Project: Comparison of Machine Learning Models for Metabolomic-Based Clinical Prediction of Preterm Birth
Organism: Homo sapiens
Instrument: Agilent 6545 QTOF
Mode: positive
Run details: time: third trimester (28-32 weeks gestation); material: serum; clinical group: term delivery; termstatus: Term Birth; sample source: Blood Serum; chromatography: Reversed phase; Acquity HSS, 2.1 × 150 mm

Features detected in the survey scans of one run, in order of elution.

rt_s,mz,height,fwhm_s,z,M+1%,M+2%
213,253.154,4.8e2,3,-,-,-
213,194.085,4.2e2,6,-,-,-
213,115.076,6.9e2,4,-,-,-
213,373.191,6.7e2,16,-,-,-
213,315.140,6.3e2,11,-,-,-
213,283.115,6.3e2,12,-,-,-
213,82.022,3.9e2,18,-,-,-
213,506.246,1.6e3,9,1,23,-
213,210.110,3.9e2,7,-,-,-
214,404.215,2.5e3,5,1,26,-
214,337.172,9.3e2,4,-,-,-
214,432.209,2.3e3,5,1,18,-
214,556.309,5.4e2,5,-,-,-
214,237.004,4.0e2,3,-,-,-
214,251.136,3.9e2,6,-,-,-
214,153.052,2.3e3,4,-,-,-
214,113.060,2.3e3,3,-,-,-
214,291.132,6.1e2,6,-,-,-
214,106.027,4.1e2,3,-,-,-
215,305.096,2.3e3,2,-,-,-
215,187.028,1.9e3,4,-,-,-
215,327.078,1.7e3,3,-,-,-
215,545.293,1.6e3,6,1,26,-
215,150.044,1.2e3,3,-,-,-
215,261.064,1.1e3,4,-,-,-
215,448.240,1.0e3,5,-,-,-
215,617.314,8.9e2,6,1,34,-
215,226.016,7.8e2,3,-,-,-
215,299.146,7.1e2,5,-,-,-
215,126.039,7.1e2,3,-,-,-
215,299.080,6.0e2,2,-,-,-
215,290.128,3.9e2,2,-,-,-
215,543.286,1.5e3,4,1,22,-
215,131.036,1.3e3,4,-,-,-
215,193.046,7.1e2,4,-,-,-
215,96.521,6.1e2,4,-,-,-
215,195.149,5.4e2,2,-,-,-
215,582.297,4.2e2,2,-,-,-
215,240.159,4.1e2,3,-,-,-
215,121.088,6.6e2,3,-,-,-
215,177.070,6.4e2,4,-,-,-
216,151.032,2.0e3,3,-,-,-
216,103.089,9.4e2,3,-,-,-
216,148.112,6.8e2,4,-,-,-
216,298.125,5.8e2,4,-,-,-
216,320.165,5.5e2,8,-,-,-
216,126.091,4.1e2,2,-,-,-
216,246.073,4.0e2,3,-,-,-
216,165.138,7.2e2,3,-,-,-
216,182.079,2.4e3,4,-,-,-
216,418.226,1.5e3,12,1,24,-
216,200.128,8.9e2,3,-,-,-
216,410.227,7.6e2,6,-,-,-
216,211.058,3.9e2,3,-,-,-
217,263.080,1.2e3,9,-,-,-
217,221.078,2.0e3,9,1,16,-
217,303.141,1.4e3,4,-,-,-
217,158.118,1.3e3,3,-,-,-
217,168.100,9.8e2,4,-,-,-
217,154.084,9.0e2,4,-,-,-
217,132.102,7.8e2,5,-,-,-
217,109.041,5.7e2,10,-,-,-
217,208.095,1.2e3,4,-,-,-
217,275.136,1.0e3,7,-,-,-
217,212.090,4.5e2,5,-,-,-
218,259.078,4.5e2,4,-,-,-
218,345.151,5.4e2,5,-,-,-
218,228.134,4.3e2,2,-,-,-
219,374.204,4.3e2,2,-,-,-
219,189.124,2.1e3,3,-,-,-
219,437.225,5.4e2,3,-,-,-
220,261.129,4.6e2,5,-,-,-
220,106.041,1.1e3,4,-,-,-
220,97.036,2.4e3,3,-,-,-
220,102.092,2.4e3,4,-,-,-
220,198.083,2.0e3,4,2,15,-
220,413.215,1.4e3,6,-,-,-
220,96.081,6.8e2,2,-,-,-
220,185.105,5.4e2,3,-,-,-
220,208.133,5.2e2,3,-,-,-
221,117.549,2.4e3,3,-,-,-
221,198.044,2.2e3,3,-,-,-
221,171.099,1.3e3,3,-,-,-
221,90.976,5.1e2,21,-,-,-
221,125.536,4.9e2,3,-,-,-
221,441.163,4.8e2,3,-,-,-
221,234.110,1.8e3,3,-,-,-
221,357.210,4.2e2,2,-,-,-
221,194.079,4.0e2,11,-,-,-
222,256.153,6.4e2,3,-,-,-
222,184.097,1.2e3,3,-,-,-
222,158.097,9.6e2,5,-,-,-
222,172.097,5.7e2,4,-,-,-
222,531.314,4.5e2,2,-,-,-
222,344.157,1.0e3,3,-,-,-
222,101.949,5.8e2,42,-,-,-
222,265.114,4.5e2,2,-,-,-
223,321.141,4.8e2,3,-,-,-
223,238.105,7.5e2,4,-,-,-
223,177.051,6.5e2,10,-,-,-
